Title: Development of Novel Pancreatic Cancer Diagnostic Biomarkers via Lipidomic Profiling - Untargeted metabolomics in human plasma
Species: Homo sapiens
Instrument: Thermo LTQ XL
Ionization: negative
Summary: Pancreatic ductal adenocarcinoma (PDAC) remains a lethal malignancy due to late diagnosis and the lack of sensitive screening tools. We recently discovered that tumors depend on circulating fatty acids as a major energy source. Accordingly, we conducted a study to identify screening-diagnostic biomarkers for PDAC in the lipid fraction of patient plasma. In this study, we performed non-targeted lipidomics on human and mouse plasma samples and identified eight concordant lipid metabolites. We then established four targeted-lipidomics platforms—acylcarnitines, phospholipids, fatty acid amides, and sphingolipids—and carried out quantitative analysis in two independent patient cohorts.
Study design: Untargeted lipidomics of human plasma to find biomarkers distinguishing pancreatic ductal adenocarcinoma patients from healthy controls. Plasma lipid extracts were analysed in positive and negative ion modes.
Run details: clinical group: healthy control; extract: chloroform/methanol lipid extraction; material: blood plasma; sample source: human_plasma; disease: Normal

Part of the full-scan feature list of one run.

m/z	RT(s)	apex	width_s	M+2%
277.2	199	1.5e5	5	-
323.2	200	6.0e5	5	-
313.1	200	3.2e5	5	-
315.1	200	1.2e5	5	-
249.0	200	1.5e5	33	-
319.2	200	6.7e4	8	-
339.2	205	2.3e5	10	-
91.0	205	3.4e5	4	-
316.9	205	5.0e4	4	-
130.0	205	4.9e4	7	-
159.0	205	4.8e4	9	-
297.2	205	4.7e4	4	-
243.2	208	1.0e5	19	-
449.3	210	8.2e4	5	-
512.3	211	3.1e5	5	-
201.1	211	5.3e4	14	-
586.3	212	2.7e5	5	-
257.2	212	1.1e5	36	-
271.2	212	1.1e5	48	-
498.3	213	7.3e4	3	-
562.3	214	5.9e4	3	-
319.2	215	9.0e4	4	-
321.2	217	2.3e5	5	-
317.2	217	5.8e4	3	-
105.0	218	5.5e4	5	-
243.2	218	7.2e4	14	-
378.2	219	1.1e5	4	-
473.3	220	5.1e5	6	-
538.3	220	3.6e5	7	-
341.2	223	1.7e5	4	-
249.1	223	1.4e5	5	-
285.2	226	1.2e5	34	-
187.1	226	7.1e4	46	-
612.3	226	2.5e5	4	-
145.1	226	6.7e4	2	-
159.1	226	5.3e4	15	-
588.3	227	3.4e5	5	-
524.3	227	4.1e5	5	17
500.3	229	2.3e5	5	-
295.2	229	6.3e4	3	-
564.3	230	1.7e6	6	5
476.3	231	3.8e5	5	-
554.3	231	9.7e4	6	-
243.2	232	4.4e4	3	-
608.3	235	8.6e4	8	-
201.1	235	5.1e4	7	-
379.2	235	3.3e5	4	-
333.2	235	8.5e4	3	-
452.3	236	7.7e4	3	-
369.2	236	7.6e4	3	-
145.1	236	6.0e4	12	-
181.0	238	7.8e4	7	-
103.0	238	7.5e4	5	-
566.3	240	1.3e5	4	-
590.3	240	1.0e5	4	-
115.1	241	3.4e4	3	-
155.0	243	3.2e4	3	-
540.3	244	3.6e6	7	5
480.3	244	4.8e4	4	-
452.3	244	2.9e5	5	-
530.3	244	1.3e5	8	-
339.2	246	1.0e5	3	-
566.3	248	1.4e6	5	5
297.2	248	1.5e5	5	-
556.3	248	8.1e4	4	-
478.3	248	2.2e5	4	-
313.3	248	1.0e5	9	-
634.3	248	4.9e4	4	-
301.2	250	2.7e5	4	-
269.2	251	6.2e4	5	-
271.2	251	7.2e5	5	-
175.0	253	5.1e4	9	-
257.2	253	4.8e4	8	-
325.3	254	4.5e4	6	-
103.0	254	9.8e4	16	-
229.2	254	5.2e4	12	-
436.3	255	1.5e5	4	-
524.3	255	1.3e5	5	-
173.1	257	1.3e5	23	-
297.2	257	7.3e4	5	-
145.1	257	5.5e4	4	-
159.1	257	5.1e4	5	-
554.3	257	1.7e5	8	-
465.3	260	1.0e5	8	-
526.3	260	8.0e4	4	-
201.1	260	5.7e4	14	-
363.2	262	2.6e5	4	-
395.2	262	1.1e5	4	-
283.2	262	7.9e4	3	-
365.2	262	7.9e4	2	-
327.2	263	1.4e6	4	-
569.4	263	7.6e4	3	-
669.6	265	6.3e4	2	-
479.4	265	1.2e5	7	-
303.2	266	4.0e5	5	-
509.3	266	2.4e5	5	-
659.5	266	1.6e5	7	-
735.6	266	7.3e4	6	-
113.0	267	6.6e5	20	-
349.3	267	6.5e5	3	-
351.3	267	2.0e5	3	-
181.0	267	1.4e5	18	-
391.3	268	3.6e5	3	-
359.3	268	2.4e5	4	-
341.3	268	2.1e5	10	-
313.3	269	2.6e5	5	-
279.2	270	9.6e5	3	-
327.3	270	2.8e5	5	-
299.3	270	2.6e5	4	-
445.3	270	1.1e5	5	-
369.3	270	7.5e4	3	-
363.2	270	1.7e5	3	-
568.4	271	1.7e6	6	5
480.3	271	3.2e5	5	-
329.2	271	1.4e5	3	-
91.0	272	1.1e5	12	-
558.3	272	7.4e4	5	-
744.4	273	9.9e4	4	-
636.3	274	5.4e4	2	-
169.0	274	4.4e4	9	-
465.3	275	6.0e5	7	-
493.4	276	6.6e4	6	-
173.1	277	1.6e5	10	-
187.1	277	8.4e4	10	-
201.1	277	6.7e4	9	-
229.2	277	6.3e4	8	-
145.1	277	5.8e4	8	-
159.1	277	5.6e4	7	-
243.2	277	5.1e4	7	-
445.3	277	5.0e4	2	-
215.2	280	5.5e4	5	-
299.3	281	3.0e5	7	-
297.2	283	1.2e5	8	-
464.3	283	1.1e5	4	-
355.3	283	2.3e5	7	-
507.4	283	5.8e4	7	-
313.3	284	1.2e5	17	-
271.2	284	5.3e4	12	-
255.2	284	3.1e5	3	-
181.0	284	2.3e5	13	-
327.3	285	3.1e5	6	-
249.0	285	1.9e5	12	-
369.3	285	1.8e5	15	-
367.3	285	8.3e4	9	-
353.3	285	8.1e4	12	-
381.3	285	8.1e4	13	-
139.0	285	7.6e4	11	-
316.9	285	6.9e4	7	-
339.3	285	6.2e4	6	-
285.2	285	5.7e4	13	-
325.3	286	1.0e5	6	-
281.2	289	8.2e5	5	-
113.0	290	1.1e6	14	-
317.2	290	1.7e5	5	-
344.3	290	8.2e4	2	-
297.2	290	7.5e4	3	-
425.4	291	6.9e4	3	-
334.3	291	1.5e5	4	-
397.4	291	1.0e5	6	-
393.3	293	1.7e5	5	-
229.2	293	7.9e4	23	-
257.2	293	7.3e4	5	-
215.2	293	6.3e4	4	-
271.2	293	6.1e4	4	-
285.2	293	5.7e4	4	-
187.1	294	1.0e5	15	-
201.1	294	8.9e4	22	-
243.2	294	6.5e4	4	-
377.3	298	7.6e5	4	-
387.3	298	3.7e5	5	-
379.3	298	2.4e5	5	-
404.3	298	1.2e5	5	-
564.3	299	7.4e5	5	-
346.2	300	7.2e5	5	-
103.0	301	8.3e4	13	-
409.3	304	5.9e4	3	-
213.0	307	7.6e4	47	-
91.0	308	4.2e4	7	-
173.1	308	1.9e5	22	-
187.1	308	1.1e5	8	-
159.1	309	6.9e4	21	-
243.2	309	5.8e4	17	-
658.5	309	5.5e4	3	-
215.2	310	5.5e4	13	-
131.1	310	4.0e4	8	-
145.1	311	7.0e4	21	-
250.1	312	5.1e4	13	-
818.6	312	4.6e4	3	-
491.3	313	6.9e4	3	-
257.2	315	5.9e4	14	-
393.2	316	8.8e4	5	-
283.3	319	8.9e5	5	9
367.2	319	3.4e5	6	-
329.3	319	2.0e5	5	-
370.3	319	1.3e5	6	-
372.3	319	3.0e5	4	-
355.3	319	1.9e5	9	-
369.3	319	1.8e5	13	-
383.4	319	1.8e5	12	-
397.4	319	1.6e5	12	-
411.4	319	1.4e5	12	-
117.0	319	9.7e4	7	-
313.3	319	8.3e4	11	-
425.4	319	6.8e4	9	-
381.3	319	6.7e4	7	-
353.3	320	2.8e5	5	-
299.3	320	8.7e4	12	-
327.3	320	7.2e4	12	-
309.3	320	9.1e4	2	-
243.2	321	9.8e4	7	-
257.2	321	9.5e4	8	-
271.2	321	7.9e4	12	-
173.1	322	2.7e5	5	-
187.1	322	1.6e5	3	-
201.1	322	1.3e5	4	-
229.2	322	1.2e5	6	-
215.2	322	9.9e4	5	-
293.2	322	8.6e4	13	-
213.0	322	7.5e4	103	-
145.1	323	8.9e4	3	-
159.1	323	8.7e4	3	-
117.0	326	7.4e4	3	-
139.0	327	9.0e4	16	-
91.0	327	6.2e4	13	-
405.3	327	8.2e4	4	-
165.0	327	6.5e4	10	-
419.3	327	6.1e4	3	-
447.4	327	5.3e4	3	-
344.0	327	5.3e4	33	-
433.3	327	4.9e4	4	-
885.5	328	1.4e5	13	-
605.4	329	7.4e5	5	8
641.4	329	4.2e5	4	29
668.4	329	9.5e4	4	-
169.0	334	5.6e4	101	-
117.0	334	5.0e4	6	-
861.5	334	4.9e4	12	-
411.4	334	4.1e4	23	-
355.3	334	2.8e4	4	-
187.1	336	4.1e4	31	-
637.4	337	4.1e4	4	-
397.4	337	4.0e4	22	-
243.2	338	4.4e4	5	-
173.1	340	1.1e5	10	-
271.2	342	3.6e4	30	-
257.2	343	4.2e4	29	-
201.1	344	6.4e4	33	-
145.1	344	5.4e4	58	-
215.2	344	4.6e4	32	-
299.3	344	3.6e4	29	-
313.3	346	3.2e4	15	-
355.3	346	3.1e4	6	-
381.3	348	4.3e4	4	-
293.2	349	4.1e4	28	-
157.0	349	3.2e4	16	-
173.1	349	1.4e5	27	-
229.2	349	6.0e4	29	-
159.1	349	5.4e4	37	-
285.2	349	3.5e4	25	-
187.1	350	7.9e4	35	-
243.2	350	4.9e4	22	-
131.1	352	3.5e4	54	-
181.0	353	7.2e4	20	-
729.6	356	4.5e4	7	-
249.0	357	5.6e4	14	-
709.6	358	2.2e4	3	-
719.5	361	2.0e5	7	-
643.6	364	4.0e4	4	-
397.4	364	2.0e4	5	-
653.6	364	9.1e4	6	-
607.4	365	5.1e4	6	-
745.5	368	1.7e5	7	-
239.1	369	1.6e4	3	-
554.5	372	3.3e4	4	-
187.1	372	5.2e4	6	-
293.2	374	2.8e4	20	-
187.1	374	6.1e4	10	-
271.2	374	2.3e4	18	-
285.2	374	2.0e4	5	-
157.0	375	3.3e4	17	-
113.0	377	4.6e5	54	-
249.0	377	4.6e4	15	-
103.0	377	3.5e4	14	-
117.1	377	2.1e4	24	-
130.0	378	2.7e4	6	-
580.5	379	2.3e4	3	-
733.5	382	7.4e4	6	-
774.5	383	3.1e4	5	-
219.0	386	2.1e4	6	-
744.6	387	2.4e4	3	-
800.5	388	3.7e4	5	-
138.0	388	3.2e4	52	-
155.0	391	4.9e4	19	-
103.0	391	3.1e4	9	-
111.0	391	1.8e4	8	-
250.1	392	9.3e4	45	-
824.5	393	1.2e5	9	-
239.1	393	2.1e4	17	-
129.0	394	3.1e4	11	-
850.6	396	1.5e4	4	-
826.6	399	3.9e4	6	-
747.6	402	2.9e5	8	10
737.5	402	1.2e4	6	-
850.6	410	7.8e4	9	14
513.3	411	2.4e4	5	-
762.5	411	2.3e4	6	-
539.3	411	1.7e4	5	-
773.6	412	2.4e4	6	-
215.2	412	1.5e4	6	-
293.2	412	1.4e4	5	-
243.2	412	1.2e4	5	-
582.5	416	3.0e4	7	-
826.6	419	1.0e5	8	14
251.1	419	1.5e4	21	-
163.0	420	9.8e3	9	-
243.2	428	8.5e3	7	-
802.6	430	1.3e5	14	14
103.0	434	5.5e4	8	-
129.0	434	4.0e4	24	-
828.6	436	7.2e4	19	-
111.0	436	2.3e4	8	-
131.1	436	1.9e4	10	-
187.1	437	3.1e4	12	-
138.0	437	2.1e4	8	-
215.2	437	1.6e4	11	-
852.6	441	3.2e4	7	-
293.2	441	2.2e4	6	-
395.4	442	4.0e4	11	-
495.3	442	3.8e4	10	-
772.5	442	3.3e4	5	-
469.3	442	2.9e4	8	-
187.1	442	2.9e4	5	-
299.3	442	2.8e4	13	-
722.5	442	2.1e5	6	-
423.4	442	2.9e4	11	-
115.1	442	2.7e4	7	-
764.5	442	2.7e4	3	-
141.0	443	3.9e4	10	-
127.0	443	3.3e4	11	-
113.0	447	1.5e6	8	-
748.5	448	1.2e5	7	-
130.0	448	4.3e4	6	-
381.4	448	3.7e4	11	-
409.4	448	3.4e4	11	-
181.0	448	3.3e4	8	-
271.2	448	2.9e4	18	-
139.0	448	2.6e4	6	-
344.0	448	2.4e4	9	-
157.0	450	3.4e4	7	-
187.1	450	4.1e4	3	-
257.2	450	3.1e4	16	-
243.2	450	3.0e4	21	-
285.2	450	2.6e4	14	-
293.2	451	2.7e4	6	-
215.2	451	2.5e4	12	-
229.2	452	3.6e4	24	-
91.0	452	4.6e4	28	-
201.1	452	3.6e4	27	-
812.6	454	2.3e4	5	-
816.6	456	2.3e4	5	-
775.6	458	1.1e5	7	-
778.6	461	2.7e4	6	-
878.6	462	3.4e4	8	-
215.2	465	1.0e4	7	-
804.6	469	1.4e5	11	15
215.2	474	1.1e4	5	-
250.1	475	8.9e4	106	-
103.0	475	6.3e4	12	-
243.2	475	1.2e4	14	-
610.5	476	1.4e4	5	-
854.6	477	7.6e4	9	-
129.0	477	4.6e4	47	-
251.1	482	1.5e4	32	-
832.6	486	1.8e4	13	-
127.0	487	9.9e3	7	-
830.6	489	1.3e5	18	-
219.0	498	1.9e4	12	-
139.0	498	1.6e4	10	-
157.0	499	1.8e4	7	-
249.0	501	2.6e4	8	-
103.0	501	1.9e4	6	-
344.0	502	1.9e4	22	-
271.2	502	1.6e4	9	-
257.2	503	1.8e4	19	-
293.2	503	1.6e4	11	-
750.5	506	3.4e4	8	-
856.6	510	5.9e4	12	-
239.1	511	1.8e4	66	-
129.0	511	2.4e4	10	-
159.1	513	3.9e4	40	-
138.0	513	3.0e4	127	-
219.0	518	1.9e4	9	-
131.1	519	2.8e4	49	-
181.0	519	6.9e4	16	-
145.1	519	4.3e4	49	-
175.0	519	1.9e4	7	-
130.0	520	3.1e4	11	-
157.0	520	2.6e4	15	-
249.0	521	5.0e4	13	-
103.0	521	4.0e4	12	-
